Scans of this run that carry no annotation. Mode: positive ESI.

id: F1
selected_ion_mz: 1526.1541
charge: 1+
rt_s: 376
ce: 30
m/e  INTENSITY %
605.553  100
391.321  58
631.562  52
304.214  45
184.073  17
794.899  11
639.578  11
1031.637  11
81.070  11
87.299  10
132.305  10
135.117  10
242.399  10
337.340  9
1220.276  9
239.550  9
$$$$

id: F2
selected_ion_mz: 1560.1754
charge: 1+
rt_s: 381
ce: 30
m/e  INTENSITY %
389.306  100
304.201  34
392.296  21
81.070  15
639.567  9
711.025  8
132.850  8
381.866  8
331.397  7
184.074  7
95.085  7
91.054  6
$$$$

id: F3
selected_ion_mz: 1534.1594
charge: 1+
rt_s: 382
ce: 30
m/e  INTENSITY %
389.305  100
392.291  81
304.216  68
363.289  63
710.962  21
107.086  17
294.316  15
232.648  14
700.656  14
152.171  13
121.101  13
86.528  11
91.054  11
87.995  11
$$$$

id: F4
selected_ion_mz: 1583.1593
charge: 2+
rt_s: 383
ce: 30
m/e  INTENSITY %
802.569  100
304.202  70
803.567  68
120.966  47
164.007  23
713.085  17
2799.673  16
1511.811  14
759.528  13
121.495  12
157.694  12
103.655  11
76.532  10
$$$$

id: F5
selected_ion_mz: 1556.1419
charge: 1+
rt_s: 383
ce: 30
m/e  INTENSITY %
802.567  100
304.216  91
803.572  89
777.557  64
164.009  41
776.557  33
120.966  30
147.076  20
329.371  20
653.347  20
692.121  20
271.458  20
1210.412  20
1213.341  19
242.921  19
576.587  18
287.939  18
301.916  17
97.261  17
540.368  17
115.766  17
88.649  16
72.157  16
$$$$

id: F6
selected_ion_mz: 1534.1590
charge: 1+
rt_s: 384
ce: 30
m/e  INTENSITY %
389.307  100
392.290  65
304.217  55
363.290  17
712.610  15
79.055  11
93.070  11
462.684  10
808.435  10
107.086  10
172.747  9
108.781  9
129.159  9
111.231  8
90.815  8
$$$$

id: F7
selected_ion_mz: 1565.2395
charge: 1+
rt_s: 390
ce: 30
m/e  INTENSITY %
652.600  100
836.667  78
653.601  71
835.666  59
776.593  55
777.601  45
86.096  39
146.982  31
184.073  25
304.225  22
713.165  8
1388.719  7
494.727  5
950.484  5
126.739  5
107.176  5
450.812  5
457.347  5
119.467  5
$$$$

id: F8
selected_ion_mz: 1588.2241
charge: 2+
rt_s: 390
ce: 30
m/e  INTENSITY %
652.600  100
653.604  71
777.594  69
776.590  62
836.670  60
835.666  56
1588.214  40
86.096  37
304.203  31
184.073  30
146.982  27
774.532  11
712.803  8
1838.358  6
704.589  6
71.073  6
179.891  6
84.332  6
802.516  6
378.425  5
$$$$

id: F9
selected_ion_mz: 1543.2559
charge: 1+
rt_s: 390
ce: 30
m/e  INTENSITY %
184.073  100
813.689  12
304.201  6
86.096  6
125.000  3
$$$$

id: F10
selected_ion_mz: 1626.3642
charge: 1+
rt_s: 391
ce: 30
m/e  INTENSITY %
184.073  100
86.096  10
185.077  6
814.687  6
125.000  6
813.684  5
104.107  2
$$$$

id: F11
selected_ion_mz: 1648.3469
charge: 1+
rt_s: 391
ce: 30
m/e  INTENSITY %
652.599  100
835.667  100
836.671  94
653.603  86
776.592  73
86.096  47
777.595  47
146.982  17
304.202  11
198.088  4
836.498  3
72.508  3
612.605  3
92.848  3
71.073  3
181.437  2
92.960  2
710.979  2
648.725  2
$$$$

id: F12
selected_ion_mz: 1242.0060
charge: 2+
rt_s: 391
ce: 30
m/e  INTENSITY %
835.666  100
652.599  92
776.594  70
836.669  48
653.604  32
777.595  26
86.096  24
146.982  22
304.211  11
1649.313  7
1648.317  4
92.848  3
71.073  3
778.588  3
835.486  3
652.474  3
837.668  3
1723.485  3
654.608  2
713.242  2
2412.245  2
612.611  2
72.508  2
104.107  2
216.854  2
$$$$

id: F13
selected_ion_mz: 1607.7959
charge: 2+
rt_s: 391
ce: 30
m/e  INTENSITY %
184.073  100
835.668  45
652.600  44
776.587  40
836.665  28
653.603  26
777.588  22
304.209  22
86.096  19
1846.135  7
146.981  7
626.580  7
813.680  6
125.000  6
778.593  6
150.942  5
288.734  5
108.082  4
$$$$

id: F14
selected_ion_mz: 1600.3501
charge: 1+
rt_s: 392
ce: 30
m/e  INTENSITY %
184.073  100
86.096  12
125.000  8
185.077  7
$$$$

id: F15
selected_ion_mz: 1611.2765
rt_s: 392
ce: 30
m/e  INTENSITY %
184.073  100
86.096  12
304.209  8
813.680  5
125.000  5
652.601  3
835.661  3
776.592  2
$$$$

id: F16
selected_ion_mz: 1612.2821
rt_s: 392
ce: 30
m/e  INTENSITY %
184.073  100
86.096  12
304.205  7
185.076  6
125.000  5
814.684  5
813.677  3
$$$$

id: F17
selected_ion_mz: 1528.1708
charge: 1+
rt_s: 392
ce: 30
m/e  INTENSITY %
657.582  100
304.226  22
339.289  20
93.070  7
95.086  7
97.101  6
1040.312  6
135.118  5
82.026  5
210.341  5
70.138  5
$$$$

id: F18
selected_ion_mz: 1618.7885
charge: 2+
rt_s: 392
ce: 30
m/e  INTENSITY %
835.667  100
776.591  97
652.600  95
836.675  61
653.599  52
777.591  49
86.096  47
304.201  42
184.073  21
2437.428  12
1531.207  11
1991.730  11
631.019  11
73.390  10
1840.894  10
820.564  9
178.938  9
259.250  9
204.862  9
217.334  9
388.380  8
$$$$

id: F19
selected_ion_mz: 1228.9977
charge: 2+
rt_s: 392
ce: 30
m/e  INTENSITY %
652.600  100
835.670  87
776.594  73
836.674  48
86.096  46
809.653  42
626.588  37
750.583  32
653.606  31
146.982  31
304.203  28
777.594  28
810.651  25
627.586  8
652.487  6
751.582  6
713.617  5
1623.292  5
150.640  5
283.124  5
750.078  4
380.154  4
112.432  4
311.194  4
90.143  4
73.678  4
284.306  4
94.272  4
$$$$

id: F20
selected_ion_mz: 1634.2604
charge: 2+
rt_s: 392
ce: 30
m/e  INTENSITY %
835.666  100
836.671  100
652.600  64
776.589  48
653.603  46
777.596  34
304.212  23
86.097  22
184.074  17
146.982  16
713.613  7
2308.681  5
3018.209  4
2537.553  4
733.708  4
80.327  4
283.586  3
$$$$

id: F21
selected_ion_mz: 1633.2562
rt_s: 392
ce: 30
m/e  INTENSITY %
835.667  100
652.601  68
776.592  57
146.982  20
86.097  20
184.074  18
304.224  10
304.189  6
123.207  4
272.894  4
215.706  4
$$$$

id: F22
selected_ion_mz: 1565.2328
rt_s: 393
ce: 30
m/e  INTENSITY %
835.667  100
652.600  79
776.592  62
86.096  27
146.981  15
184.073  12
304.224  10
712.942  4
626.586  4
92.848  3
630.629  3
980.039  3
1136.012  2
541.518  2
94.195  2
319.927  2
155.803  2
123.706  2
206.191  2
214.290  2
71.073  2
155.763  2
232.283  2
$$$$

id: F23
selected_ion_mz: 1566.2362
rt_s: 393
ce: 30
m/e  INTENSITY %
836.669  100
835.667  85
652.601  75
653.602  69
777.599  44
776.592  37
184.074  33
86.096  31
146.982  24
304.224  22
713.469  5
1081.429  5
638.363  5
815.519  4
236.552  4
496.580  4
198.712  4
$$$$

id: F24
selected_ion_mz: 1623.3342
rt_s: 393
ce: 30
m/e  INTENSITY %
835.665  100
652.601  95
626.587  94
86.097  91
809.651  88
836.666  84
653.604  81
627.587  76
810.655  74
146.982  72
750.575  71
776.594  67
751.579  53
777.590  50
304.216  28
71.073  10
184.073  9
713.481  8
198.087  7
360.976  6
652.492  5
214.025  5
277.343  4
$$$$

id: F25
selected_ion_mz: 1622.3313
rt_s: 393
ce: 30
m/e  INTENSITY %
809.650  100
835.667  97
652.599  58
626.585  51
776.592  42
750.577  40
86.097  25
146.982  21
1622.328  15
184.074  10
71.073  4
304.227  4
711.009  4
198.089  3
89.958  3
836.669  3
92.848  2
871.262  2
440.199  2
$$$$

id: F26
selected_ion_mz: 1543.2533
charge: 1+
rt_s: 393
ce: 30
m/e  INTENSITY %
184.073  100
86.096  7
185.077  6
304.215  5
814.684  5
813.683  4
125.000  4
$$$$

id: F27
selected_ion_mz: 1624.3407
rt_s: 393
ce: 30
m/e  INTENSITY %
653.603  100
836.671  98
810.653  86
86.096  78
652.598  76
627.588  75
146.981  63
184.073  62
835.662  62
777.592  61
626.591  60
751.581  59
750.573  55
809.642  48
304.222  46
776.588  42
837.667  41
654.603  40
811.656  37
778.593  33
628.585  18
752.582  15
713.052  13
198.089  12
858.293  10
165.943  9
384.468  9
75.299  9
$$$$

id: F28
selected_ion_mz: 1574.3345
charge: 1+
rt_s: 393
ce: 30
m/e  INTENSITY %
184.073  100
86.096  9
185.077  6
787.671  5
125.000  5
788.678  5
304.203  3
$$$$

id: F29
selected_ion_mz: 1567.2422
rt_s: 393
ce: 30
m/e  INTENSITY %
836.677  100
184.074  76
652.601  66
86.097  62
304.202  61
653.601  60
835.662  51
837.671  32
776.589  30
777.598  29
778.594  22
654.609  21
363.947  14
146.983  14
835.965  14
106.057  14
93.443  13
204.628  13
100.939  12
$$$$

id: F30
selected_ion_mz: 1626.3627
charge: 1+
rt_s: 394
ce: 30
m/e  INTENSITY %
184.073  100
86.096  9
125.000  6
185.077  5
813.684  5
814.688  5
$$$$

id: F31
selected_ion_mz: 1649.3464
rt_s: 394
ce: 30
m/e  INTENSITY %
835.666  100
836.669  98
652.600  87
653.604  66
776.592  57
777.598  39
86.096  37
146.982  28
1649.348  9
71.073  6
198.088  6
304.189  4
304.230  3
92.848  3
92.960  3
612.602  2
$$$$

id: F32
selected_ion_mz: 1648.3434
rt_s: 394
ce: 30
m/e  INTENSITY %
835.667  100
652.600  86
776.592  54
86.096  22
146.982  18
1648.337  6
304.211  5
92.848  3
71.073  3
72.508  2
$$$$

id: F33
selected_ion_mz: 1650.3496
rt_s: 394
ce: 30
m/e  INTENSITY %
836.670  100
653.603  79
652.601  65
835.667  65
777.595  55
837.672  51
86.096  39
776.591  36
146.982  34
654.606  32
778.601  20
304.204  13
198.090  4
711.008  4
147.576  3
875.682  3
272.246  3
147.985  3
912.544  3
759.075  3
104.927  3
71.073  3
188.125  2
105.063  2
194.378  2
120.245  2
$$$$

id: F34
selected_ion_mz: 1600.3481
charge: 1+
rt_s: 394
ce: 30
m/e  INTENSITY %
184.073  100
86.096  10
125.000  6
185.077  6
814.687  3
813.686  2
787.666  2
788.672  2
$$$$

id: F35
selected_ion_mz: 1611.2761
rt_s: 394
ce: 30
m/e  INTENSITY %
184.073  100
86.097  12
813.679  8
304.199  7
809.661  4
626.585  3
713.430  3
125.000  3
835.659  2
652.599  2
$$$$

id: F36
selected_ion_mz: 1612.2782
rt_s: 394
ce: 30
m/e  INTENSITY %
184.073  100
86.096  10
814.685  7
304.220  6
813.682  6
185.076  5
104.107  2
125.000  2
$$$$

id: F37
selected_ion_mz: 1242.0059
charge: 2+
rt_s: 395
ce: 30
m/e  INTENSITY %
835.667  100
652.601  92
776.592  76
836.670  46
653.603  35
86.096  30
777.593  28
146.982  20
304.214  9
1648.311  6
1649.305  4
92.848  3
837.666  2
2053.219  2
1337.773  2
$$$$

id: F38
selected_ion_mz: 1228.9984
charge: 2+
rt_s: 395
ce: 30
m/e  INTENSITY %
835.666  100
652.600  94
776.593  65
836.667  50
809.654  49
626.584  42
86.096  42
750.578  41
653.603  33
777.592  31
146.982  29
810.654  24
627.586  16
751.581  14
304.208  12
71.073  7
1623.306  7
837.672  4
1622.322  3
776.446  3
92.848  3
1649.299  3
713.537  2
250.543  2
612.605  2
198.089  2
72.508  2
$$$$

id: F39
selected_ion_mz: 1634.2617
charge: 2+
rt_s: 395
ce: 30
m/e  INTENSITY %
836.671  100
835.664  97
652.601  76
653.605  56
776.592  49
777.589  38
184.073  32
86.096  31
304.229  21
304.189  14
356.238  9
1835.876  8
809.643  7
146.982  7
771.653  7
105.396  6
199.456  6
203.642  6
163.569  6
409.606  6
150.682  6
1039.946  6
283.817  6
182.046  6
86.860  5
$$$$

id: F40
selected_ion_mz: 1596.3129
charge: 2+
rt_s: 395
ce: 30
m/e  INTENSITY %
809.653  100
626.583  92
750.575  82
184.074  32
86.096  25
146.982  21
304.221  17
657.576  10
235.361  5
1256.352  5
174.268  5
541.231  4
131.797  4
140.204  4
75.200  4
$$$$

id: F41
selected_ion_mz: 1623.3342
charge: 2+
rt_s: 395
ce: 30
m/e  INTENSITY %
835.667  100
652.600  93
809.650  90
836.670  90
810.653  87
1623.327  82
626.586  75
653.604  74
627.586  60
86.096  58
750.576  53
776.593  51
751.584  49
146.982  48
777.594  45
304.214  24
198.090  7
712.962  7
71.073  7
2558.870  6
1985.948  6
88.908  5
98.314  4
619.300  4
296.853  4
201.042  4
93.726  4
$$$$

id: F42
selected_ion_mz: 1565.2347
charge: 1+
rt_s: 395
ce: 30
m/e  INTENSITY %
835.665  100
652.604  82
776.594  51
146.983  38
86.097  33
626.586  33
304.195  32
809.650  20
184.074  12
904.570  11
755.343  10
427.156  10
1199.933  10
91.228  8
107.254  8
70.785  7
$$$$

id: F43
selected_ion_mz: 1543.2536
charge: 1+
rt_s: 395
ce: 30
m/e  INTENSITY %
184.073  100
304.203  21
86.096  6
367.951  6
120.773  6
1392.571  6
89.362  6
70.300  6
74.109  5
74.463  5
238.215  5
367.627  5
217.844  5
109.158  5
84.341  5
$$$$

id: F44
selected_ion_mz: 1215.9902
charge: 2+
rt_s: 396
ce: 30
m/e  INTENSITY %
809.650  100
626.585  89
750.577  73
652.599  53
86.097  50
835.665  49
776.584  43
146.982  38
627.584  30
810.645  28
751.581  21
836.665  19
304.221  19
653.603  16
777.597  15
304.185  7
980.754  6
710.853  6
106.053  5
89.958  4
192.463  4
143.506  4
76.676  4
$$$$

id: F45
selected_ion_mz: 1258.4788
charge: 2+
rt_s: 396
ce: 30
m/e  INTENSITY %
652.600  100
776.593  99
835.668  93
809.648  63
626.583  60
836.665  54
86.096  53
304.203  50
653.603  47
750.568  44
146.982  39
810.657  32
713.707  16
777.606  14
627.589  13
929.128  11
1485.165  10
214.011  10
80.493  10
295.547  9
112.949  9
84.001  9
89.836  9
252.610  9
295.443  8
197.700  8
$$$$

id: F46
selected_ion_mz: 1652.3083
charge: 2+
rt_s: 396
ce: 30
m/e  INTENSITY %
304.202  100
652.598  96
835.660  79
776.586  75
836.668  43
146.982  40
777.590  38
626.589  35
838.633  35
653.606  32
86.097  31
184.074  29
710.939  28
3287.914  27
1432.993  24
1124.238  23
809.646  21
518.905  20
94.235  19
632.260  19
76.893  17
$$$$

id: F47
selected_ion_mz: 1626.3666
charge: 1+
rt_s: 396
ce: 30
m/e  INTENSITY %
184.073  100
86.097  12
125.000  7
185.077  7
814.684  6
304.201  5
813.681  4
$$$$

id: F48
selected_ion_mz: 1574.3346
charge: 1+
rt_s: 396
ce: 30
m/e  INTENSITY %
184.073  100
86.096  9
304.209  9
185.077  8
124.999  4
710.966  3
197.075  2
1449.034  2
216.823  2
$$$$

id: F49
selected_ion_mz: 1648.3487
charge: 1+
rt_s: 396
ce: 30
m/e  INTENSITY %
836.667  100
835.670  88
652.605  75
653.600  59
776.594  58
304.213  46
777.593  34
86.097  31
146.982  13
417.534  9
1333.769  9
112.759  8
398.554  8
186.029  7
72.820  7
$$$$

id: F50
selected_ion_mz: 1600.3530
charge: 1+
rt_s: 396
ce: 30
m/e  INTENSITY %
184.073  100
86.096  11
304.220  8
185.077  6
125.000  3
788.674  2
787.655  2
813.681  2
304.183  2
1337.813  2
$$$$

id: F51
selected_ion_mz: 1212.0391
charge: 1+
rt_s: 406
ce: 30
m/e  INTENSITY %
617.511  100
304.191  3
710.793  2
$$$$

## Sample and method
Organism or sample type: Homo sapiens
Instrument: Thermo Q Exactive HF hybrid Orbitrap
Material: iPSC-derived cardiomyocytes
Method: reversed phase C18, positive mode
Mass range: highmz
Genotype: HADHA knockout
Treatment: fatty acid supplementation
Time: 6 days
Data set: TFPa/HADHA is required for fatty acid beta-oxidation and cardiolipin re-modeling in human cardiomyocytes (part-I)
